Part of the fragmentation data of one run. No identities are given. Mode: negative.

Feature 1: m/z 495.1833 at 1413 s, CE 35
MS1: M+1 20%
mz,intensity
220.0615,317
225.2395,107
240.0005,120
291.9765,95
329.1754,323
330.1295,281
344.8317,874
394.1540,999
404.9036,990
437.3487,140
451.4032,147
453.2867,139
459.2770,272
477.2786,103

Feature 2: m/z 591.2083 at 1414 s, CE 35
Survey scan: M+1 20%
mz,intensity
347.2184,233
368.2488,68
459.3845,149
475.5219,379
476.3745,469
515.3914,65
555.0208,55
556.2096,113
573.2208,919
574.3638,999

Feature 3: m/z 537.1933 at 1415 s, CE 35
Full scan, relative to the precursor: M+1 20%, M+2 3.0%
mz,intensity
219.8956,479
226.1192,186
243.8240,57
344.8978,999
386.9516,128
436.2097,443
446.1489,54
446.8491,519

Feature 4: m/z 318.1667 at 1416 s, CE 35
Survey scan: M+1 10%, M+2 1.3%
mz,intensity
217.1210,74
274.1484,999

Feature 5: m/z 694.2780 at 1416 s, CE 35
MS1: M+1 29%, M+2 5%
mz,intensity
288.1445,999

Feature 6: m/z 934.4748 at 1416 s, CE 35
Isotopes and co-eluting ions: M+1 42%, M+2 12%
mz,intensity
677.4604,47
787.4986,188
805.4988,999

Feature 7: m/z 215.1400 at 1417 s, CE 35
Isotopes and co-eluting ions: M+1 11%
mz,intensity
115.9968,374
171.0981,999

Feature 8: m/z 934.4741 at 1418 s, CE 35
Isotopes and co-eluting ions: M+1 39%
mz,intensity
787.5049,193
805.4879,999

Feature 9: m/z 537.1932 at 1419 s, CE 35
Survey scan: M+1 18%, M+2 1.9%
mz,intensity
184.1332,92
201.8200,69
219.9760,802
226.0253,385
344.9377,999
346.1415,72
372.1825,90
387.2436,71
436.1568,674
446.9225,806

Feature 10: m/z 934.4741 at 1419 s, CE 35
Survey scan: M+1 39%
mz,intensity
660.5563,40
744.5401,55
787.4481,215
788.5244,113
805.5275,999
806.4954,555

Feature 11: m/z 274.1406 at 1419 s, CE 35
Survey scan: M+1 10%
mz,intensity
181.1480,132
199.0780,845
200.2026,195
244.1094,999
256.1497,246

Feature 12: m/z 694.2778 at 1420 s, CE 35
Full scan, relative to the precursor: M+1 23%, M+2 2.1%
mz,intensity
288.1922,999
648.9186,71

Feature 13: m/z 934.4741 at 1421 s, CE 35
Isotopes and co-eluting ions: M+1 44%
mz,intensity
744.5372,43
787.5019,178
805.4759,999

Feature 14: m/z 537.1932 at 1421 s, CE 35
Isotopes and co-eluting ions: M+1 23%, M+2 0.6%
mz,intensity
201.9180,54
219.9508,459
226.0884,180
344.9207,999
372.2512,128
387.1487,126
404.9749,42
436.2689,442
446.8349,597
519.3489,71

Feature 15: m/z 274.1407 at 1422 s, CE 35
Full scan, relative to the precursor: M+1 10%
mz,intensity
181.1456,131
199.0844,918
200.1215,225
244.1558,999
256.1227,274

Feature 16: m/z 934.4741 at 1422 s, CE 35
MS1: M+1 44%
mz,intensity
396.3409,41
744.5386,45
787.4835,178
788.5460,106
805.5092,999
806.4954,515

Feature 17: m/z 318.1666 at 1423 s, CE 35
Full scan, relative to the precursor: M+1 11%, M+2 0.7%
mz,intensity
217.1273,98
218.1185,66
274.2582,999
275.1676,989

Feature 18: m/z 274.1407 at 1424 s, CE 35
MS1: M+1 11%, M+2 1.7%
mz,intensity
181.0787,121
199.1615,880
200.1873,212
244.1192,999
256.1208,237

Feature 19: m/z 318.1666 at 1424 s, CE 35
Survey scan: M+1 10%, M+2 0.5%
mz,intensity
217.1514,88
218.1725,64
274.1684,780
275.1725,999

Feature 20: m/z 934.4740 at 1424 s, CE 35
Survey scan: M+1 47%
mz,intensity
744.5182,43
745.3939,45
787.4687,158
788.5536,195
805.4890,685
806.5201,999

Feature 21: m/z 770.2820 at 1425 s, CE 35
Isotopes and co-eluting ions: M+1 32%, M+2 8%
mz,intensity
394.1958,450
395.1654,127
495.1771,999
496.2207,424
680.1642,541
681.2795,294

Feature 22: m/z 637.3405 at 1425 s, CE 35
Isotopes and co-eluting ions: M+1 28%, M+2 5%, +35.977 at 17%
mz,intensity
274.1775,147
318.2030,999
471.5743,74
601.1973,50

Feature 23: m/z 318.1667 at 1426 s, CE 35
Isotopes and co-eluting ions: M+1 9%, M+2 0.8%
mz,intensity
217.1407,85
218.2128,61
274.2541,999
275.1538,922

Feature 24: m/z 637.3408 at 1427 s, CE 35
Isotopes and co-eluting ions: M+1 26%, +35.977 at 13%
mz,intensity
274.1537,260
318.2592,999

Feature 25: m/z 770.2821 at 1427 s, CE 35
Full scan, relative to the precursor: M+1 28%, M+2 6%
mz,intensity
334.1373,42
394.1719,417
395.1379,130
495.1282,999
496.2353,419
680.2208,529
681.1677,242

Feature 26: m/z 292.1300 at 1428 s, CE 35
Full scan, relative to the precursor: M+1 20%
mz,intensity
248.3074,45
256.0898,41
274.1497,999
275.1893,45

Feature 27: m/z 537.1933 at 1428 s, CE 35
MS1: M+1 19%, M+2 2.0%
mz,intensity
219.9593,380
220.9596,309
226.0199,199
243.7838,82
344.9891,811
346.0854,642
372.0451,109
373.3377,319
436.1488,999
437.1495,342
446.3064,213
447.0392,405
447.9556,397
520.2512,98

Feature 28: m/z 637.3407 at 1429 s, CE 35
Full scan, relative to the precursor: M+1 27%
mz,intensity
217.0485,44
274.2437,244
318.2643,999
599.3419,49

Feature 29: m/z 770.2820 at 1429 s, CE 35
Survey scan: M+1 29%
mz,intensity
394.1874,372
395.3164,88
495.1542,999
496.1398,263
680.1912,512
681.2508,181

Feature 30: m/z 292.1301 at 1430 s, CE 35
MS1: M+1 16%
mz,intensity
274.1556,999
275.1726,53

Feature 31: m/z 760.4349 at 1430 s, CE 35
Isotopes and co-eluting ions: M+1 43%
mz,intensity
242.1286,111
273.1551,652
307.2490,272
418.2194,211
428.4524,74
469.1126,151
594.9901,64
610.5288,178
614.6061,87
698.6064,63
699.4503,128
716.5029,114
742.5024,999
743.7261,100

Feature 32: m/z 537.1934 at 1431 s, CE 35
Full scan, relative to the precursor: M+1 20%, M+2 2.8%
mz,intensity
219.8741,802
220.9120,284
227.0725,437
243.7966,216
345.3079,976
346.0724,563
372.3796,202
373.2121,562
429.3110,143
436.2256,560
437.2496,517
447.0258,215
447.8957,999
520.3544,195

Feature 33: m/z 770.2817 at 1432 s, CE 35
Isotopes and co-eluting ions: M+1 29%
mz,intensity
334.2194,45
394.2154,448
495.2227,999
620.3571,42
680.1631,475

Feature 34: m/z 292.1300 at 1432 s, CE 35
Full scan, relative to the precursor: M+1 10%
mz,intensity
248.1909,42
256.1319,44
274.1506,999
275.2069,40

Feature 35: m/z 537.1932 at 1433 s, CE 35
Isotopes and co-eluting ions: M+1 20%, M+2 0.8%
mz,intensity
219.9486,673
220.9547,238
225.9808,120
227.0362,96
344.9098,999
346.0013,901
372.3661,113
373.2781,522
388.1880,187
436.1875,711
437.2336,756
446.9235,342
447.9839,670
520.4636,92

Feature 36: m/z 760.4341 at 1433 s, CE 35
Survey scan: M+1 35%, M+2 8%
mz,intensity
224.1354,174
242.1549,231
253.1370,80
273.0651,703
307.3364,340
374.3823,92
418.2485,183
469.4645,207
610.4962,204
699.5165,110
714.5405,87
715.9119,122
742.3726,999
743.4882,146

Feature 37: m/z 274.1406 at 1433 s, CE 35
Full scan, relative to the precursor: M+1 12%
mz,intensity
167.0495,85
182.0535,93
199.0817,400
200.0801,862
201.1130,183
215.0720,48
217.1657,82
244.0844,272
245.1437,999
257.1883,367

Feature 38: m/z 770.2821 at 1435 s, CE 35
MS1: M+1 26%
mz,intensity
334.1730,45
394.2354,463
495.2309,999
620.3226,52
680.2492,487

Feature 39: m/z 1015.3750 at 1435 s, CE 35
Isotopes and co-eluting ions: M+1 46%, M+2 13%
mz,intensity
579.4083,48
639.2947,495
740.3168,999
925.3031,493

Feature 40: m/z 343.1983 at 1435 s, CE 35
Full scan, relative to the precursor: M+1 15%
mz,intensity
113.9140,94
131.0427,163
185.1489,41
209.2422,59
227.1064,191
228.2490,999
299.2332,74
325.3204,330

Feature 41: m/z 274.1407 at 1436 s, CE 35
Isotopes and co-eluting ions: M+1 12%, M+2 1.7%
mz,intensity
167.0976,143
170.1037,43
182.1250,61
199.1179,180
200.1542,585
201.2155,163
215.0733,65
244.1073,122
245.1216,999
257.2217,348

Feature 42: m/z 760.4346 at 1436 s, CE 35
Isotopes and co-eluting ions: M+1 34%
mz,intensity
273.1191,612
374.3940,233
418.2675,439
469.5034,325
470.2580,183
557.1402,358
593.2999,308
610.6024,697
614.4662,251
689.4913,173
698.8464,338
716.6312,283
742.5203,999
743.7642,331

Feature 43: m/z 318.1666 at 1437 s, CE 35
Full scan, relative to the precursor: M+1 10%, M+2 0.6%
mz,intensity
217.2076,83
274.1420,999

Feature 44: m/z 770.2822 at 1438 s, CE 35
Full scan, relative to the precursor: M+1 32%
mz,intensity
394.1490,409
495.1835,999
680.2429,513

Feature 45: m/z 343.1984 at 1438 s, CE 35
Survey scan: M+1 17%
mz,intensity
112.9388,43
113.9576,84
130.9350,145
227.1589,103
228.2394,999
299.0907,44
325.1850,473

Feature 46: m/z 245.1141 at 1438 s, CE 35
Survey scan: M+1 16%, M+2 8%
mz,intensity
127.9499,999
209.0709,79
227.1384,319

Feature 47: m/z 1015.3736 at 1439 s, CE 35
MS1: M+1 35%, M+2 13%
mz,intensity
639.3055,358
740.3220,999
925.2751,481

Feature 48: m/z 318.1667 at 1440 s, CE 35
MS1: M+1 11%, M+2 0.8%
mz,intensity
217.2253,78
274.1437,999

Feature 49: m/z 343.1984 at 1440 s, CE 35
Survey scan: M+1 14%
mz,intensity
114.0065,120
131.0302,169
227.1709,53
228.2551,999
325.2140,464

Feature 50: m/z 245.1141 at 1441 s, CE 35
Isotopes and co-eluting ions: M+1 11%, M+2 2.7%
mz,intensity
127.9338,999
209.1635,77
227.1019,364

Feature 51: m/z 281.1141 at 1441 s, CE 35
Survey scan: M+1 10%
mz,intensity
237.0608,999

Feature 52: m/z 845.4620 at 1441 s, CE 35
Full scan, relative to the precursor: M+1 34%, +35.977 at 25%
mz,intensity
589.3919,89
745.5970,229
803.4962,66
810.5886,44
827.4968,999
828.5213,62

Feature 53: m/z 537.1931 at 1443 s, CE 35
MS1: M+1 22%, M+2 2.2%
mz,intensity
202.0696,60
219.9841,595
226.0951,224
326.9531,59
344.9890,999
387.1154,119
436.2676,136
446.8358,639

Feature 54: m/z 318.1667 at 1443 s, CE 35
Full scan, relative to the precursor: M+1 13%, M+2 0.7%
mz,intensity
217.1360,77
274.2331,999

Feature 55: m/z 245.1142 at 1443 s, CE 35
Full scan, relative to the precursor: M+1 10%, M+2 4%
mz,intensity
128.0191,999
209.1219,84
227.0301,301

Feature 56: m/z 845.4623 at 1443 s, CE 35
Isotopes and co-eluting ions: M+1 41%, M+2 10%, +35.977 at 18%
mz,intensity
589.4368,78
745.5945,199
803.5484,73
810.4966,40
827.4957,999
828.4610,67

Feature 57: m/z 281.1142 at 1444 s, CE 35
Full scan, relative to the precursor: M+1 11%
mz,intensity
237.0639,999

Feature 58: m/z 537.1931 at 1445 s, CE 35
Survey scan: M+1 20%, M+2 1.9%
mz,intensity
201.9935,49
219.9241,491
226.0224,199
243.7538,40
344.9702,999
387.1528,112
436.2697,92
446.3301,121
446.9594,459

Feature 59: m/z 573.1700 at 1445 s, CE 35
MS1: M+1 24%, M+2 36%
mz,intensity
236.9211,53
267.2897,118
282.2371,76
407.1957,125
408.0101,88
426.3299,54
444.1916,77
488.7682,75
527.1895,73
528.8167,75
536.5759,142
537.2477,999
554.4780,161
555.3552,140

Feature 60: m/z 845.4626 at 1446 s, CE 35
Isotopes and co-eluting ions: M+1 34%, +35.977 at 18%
mz,intensity
589.4240,72
745.5947,218
803.5029,96
827.5374,999
828.5645,63

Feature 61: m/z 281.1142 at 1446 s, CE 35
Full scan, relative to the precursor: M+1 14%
mz,intensity
237.1004,999

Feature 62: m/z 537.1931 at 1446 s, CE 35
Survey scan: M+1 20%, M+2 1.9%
mz,intensity
219.9409,321
220.8879,175
222.0065,190
226.0667,137
227.0354,57
344.9220,276
346.0679,394
346.9617,999
373.3029,118
374.1378,77
388.0572,79
438.2812,127
448.2142,109
448.8155,646

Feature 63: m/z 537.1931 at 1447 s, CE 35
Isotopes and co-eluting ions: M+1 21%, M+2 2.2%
mz,intensity
184.1118,51
202.0682,52
219.9795,525
225.9519,225
326.9474,52
344.9401,999
387.1530,110
436.2627,63
446.8286,630

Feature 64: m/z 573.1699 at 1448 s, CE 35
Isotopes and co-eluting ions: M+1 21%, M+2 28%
mz,intensity
267.0789,119
281.2939,45
370.1551,44
407.9726,85
409.3031,44
427.4552,119
527.1762,58
537.1794,999
554.3783,66
555.0944,206

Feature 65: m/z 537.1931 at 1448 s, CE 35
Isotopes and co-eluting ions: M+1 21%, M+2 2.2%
mz,intensity
201.9556,113
219.9490,546
221.0273,162
222.0525,239
226.1190,200
227.9426,108
345.0333,617
346.2075,702
347.0589,999
373.3137,113
389.1490,132
438.2917,174
448.0090,384
448.9311,728

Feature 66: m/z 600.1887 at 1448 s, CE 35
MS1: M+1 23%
mz,intensity
269.1446,41
434.1871,999
435.1536,213
511.3043,60
537.1004,542
581.1019,53
582.2466,64

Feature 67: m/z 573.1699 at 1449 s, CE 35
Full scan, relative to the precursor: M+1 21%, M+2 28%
mz,intensity
237.1664,170
243.2984,136
333.1198,282
367.0357,262
412.3592,269
458.0126,278
460.4968,113
514.2933,141
529.2955,209
531.2612,166
537.1988,999
538.2774,277
556.5103,356
557.1987,200

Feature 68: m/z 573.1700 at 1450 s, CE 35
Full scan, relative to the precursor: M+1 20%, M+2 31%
mz,intensity
267.1023,59
325.3004,56
408.3426,41
527.2963,107
537.1734,999
554.4216,125
555.3942,77

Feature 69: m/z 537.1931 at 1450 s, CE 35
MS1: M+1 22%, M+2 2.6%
mz,intensity
219.9706,530
221.0356,371
221.9751,633
227.1717,155
261.9144,137
344.9089,999
346.0111,387
347.0353,821
388.3210,266
389.0743,241
413.4944,169
437.8075,326
448.3886,679
449.1620,716

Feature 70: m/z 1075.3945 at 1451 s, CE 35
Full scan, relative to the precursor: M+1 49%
mz,intensity
586.4022,934
698.2851,537
797.0947,562
856.1709,999
990.6653,433
1056.3199,649

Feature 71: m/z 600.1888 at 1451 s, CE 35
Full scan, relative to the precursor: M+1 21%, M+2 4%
mz,intensity
434.2329,999
435.1699,223
511.1644,68
532.1960,61
537.0180,471
563.4564,70
581.1941,159

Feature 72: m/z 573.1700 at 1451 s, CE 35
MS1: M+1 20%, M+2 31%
mz,intensity
220.1146,169
267.2050,158
299.2300,185
379.2234,368
391.0500,269
410.2222,372
429.4261,222
473.0697,229
486.3760,250
510.9586,193
530.4451,310
537.2031,999
539.2399,227
557.0774,587

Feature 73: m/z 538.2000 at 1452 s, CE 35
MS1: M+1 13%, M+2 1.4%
mz,intensity
201.9913,48
219.9238,536
226.0752,193
243.9694,51
326.9307,48
344.9660,999
387.0073,131
436.1354,93
445.9960,41
446.8047,807

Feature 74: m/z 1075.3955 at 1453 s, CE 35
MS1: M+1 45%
mz,intensity
345.0844,94
537.0311,999
626.9948,126
727.3296,184
824.1819,113
872.1251,106
946.3934,258
991.3423,391
1029.6997,202
1052.5817,728
1058.6587,182

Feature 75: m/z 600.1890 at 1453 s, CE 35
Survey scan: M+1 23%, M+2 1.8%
mz,intensity
231.1909,43
290.1868,64
310.3257,66
365.0160,46
434.2238,999
435.3055,201
468.1353,50
511.2656,61
532.3407,115
537.0237,990
563.1841,61
581.2043,412
582.2954,87

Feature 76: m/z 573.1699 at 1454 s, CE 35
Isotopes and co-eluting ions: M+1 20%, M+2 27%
mz,intensity
309.3202,197
333.0514,354
379.1620,130
398.3293,138
409.1087,212
410.2386,543
512.1273,238
529.3785,219
531.4902,248
533.3160,170
537.1697,999
538.1501,363
539.1831,765
547.3810,566

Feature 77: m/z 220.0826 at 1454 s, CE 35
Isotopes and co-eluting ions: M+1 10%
mz,intensity
101.0191,82
119.0282,999
127.9634,49
129.1245,56
130.0451,65
148.9949,85
159.8525,81
170.9718,94
172.1100,147
175.8746,256
190.1933,53
190.9968,71
202.1706,46

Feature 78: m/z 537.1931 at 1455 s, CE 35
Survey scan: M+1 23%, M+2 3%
mz,intensity
201.9588,55
219.9600,522
226.0495,162
344.9528,999
387.0298,106
436.1542,98
446.1731,107
446.9719,809

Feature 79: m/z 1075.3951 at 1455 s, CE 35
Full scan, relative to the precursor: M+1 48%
mz,intensity
859.2996,999

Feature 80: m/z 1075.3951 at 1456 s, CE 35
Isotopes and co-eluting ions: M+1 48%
mz,intensity
446.6729,524
595.2632,999
784.6245,171
792.2845,661
807.2535,607
858.3640,620
861.2853,703
1046.4993,702

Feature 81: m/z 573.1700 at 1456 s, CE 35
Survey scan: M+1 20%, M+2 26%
mz,intensity
249.0803,134
270.1717,192
283.1295,121
409.3352,320
415.1065,152
415.7360,171
444.8412,159
515.5378,260
530.5012,241
537.2292,999
538.2278,539
555.2671,332
556.3755,427
557.1080,174

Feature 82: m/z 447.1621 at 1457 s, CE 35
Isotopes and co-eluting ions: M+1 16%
mz,intensity
240.1172,161
256.1393,96
284.0873,247
314.3819,91
317.3454,999
327.0817,237
333.0737,92
354.0446,88
379.0804,180
384.1121,187
387.3268,239
402.3757,170
405.2103,292
429.0804,514

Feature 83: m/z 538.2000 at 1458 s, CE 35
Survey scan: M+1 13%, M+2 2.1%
mz,intensity
184.1128,42
202.0903,41
219.9199,484
226.0368,205
243.9983,50
344.9130,999
387.2001,81
436.2525,163
446.3251,160
446.9962,724

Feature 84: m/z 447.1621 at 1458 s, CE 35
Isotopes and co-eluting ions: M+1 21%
mz,intensity
279.1311,246
281.8125,197
291.8043,160
316.2059,999
317.2147,219
328.3138,160
371.2659,194
386.4055,177
387.2281,194
402.2033,310
403.3188,443
416.4013,355
428.1340,571
429.1682,225

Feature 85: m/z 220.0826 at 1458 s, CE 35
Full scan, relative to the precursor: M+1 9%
mz,intensity
101.0405,94
118.9816,999
127.9063,186
135.1229,48
150.1268,158
158.1544,57
163.0896,68
172.0661,120
175.1112,57
176.0853,135
189.0869,54
202.1046,133

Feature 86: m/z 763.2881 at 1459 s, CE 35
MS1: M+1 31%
mz,intensity
522.3936,481
553.8574,639
719.0331,999

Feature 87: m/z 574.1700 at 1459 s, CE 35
mz,intensity
198.9293,116
267.0370,214
387.1048,214
408.9775,265
442.8953,100
483.9445,188
527.0552,136
530.5157,322
537.3039,908
538.2128,999
543.0583,177
555.5051,633
556.3240,985
557.3774,220

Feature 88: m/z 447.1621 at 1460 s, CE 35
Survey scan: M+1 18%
mz,intensity
184.0486,176
238.1415,203
251.2551,231
317.2877,944
318.0993,172
331.2653,419
345.1021,176
372.2400,454
387.2675,273
401.1631,999
402.3202,586
403.2968,631
405.2596,519
429.2677,633

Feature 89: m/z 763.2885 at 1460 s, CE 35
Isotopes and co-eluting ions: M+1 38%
mz,intensity
267.0826,182
315.2498,135
429.2573,135
430.2198,304
497.4852,188
537.0690,530
547.4273,282
590.6557,180
598.1038,999
665.6257,188
673.1826,574
717.0172,531
727.0705,105
745.3433,445

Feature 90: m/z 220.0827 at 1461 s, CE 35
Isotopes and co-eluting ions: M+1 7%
mz,intensity
101.0056,145
119.0208,999
127.9994,316
134.8974,123
148.9461,168
150.0885,463
157.9708,98
160.1816,258
162.9214,66
172.0628,435
173.8282,88
176.0624,430
192.1338,68
201.9763,518

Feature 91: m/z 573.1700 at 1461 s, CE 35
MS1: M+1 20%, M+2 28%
mz,intensity
225.0661,96
268.1163,122
283.1702,122
409.3202,205
438.3237,96
498.0781,110
521.5517,104
527.2172,122
537.2974,999
538.2126,959
544.1608,182
555.4909,263
556.3359,618
557.4304,247

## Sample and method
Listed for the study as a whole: food metagenome, blank sample
Mass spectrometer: LTQ-FT (Thermo Fisher Scientific)
Sample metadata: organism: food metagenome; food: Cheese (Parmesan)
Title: Untargeted metabolome analysis of foods using LC-MS (1)
Accession: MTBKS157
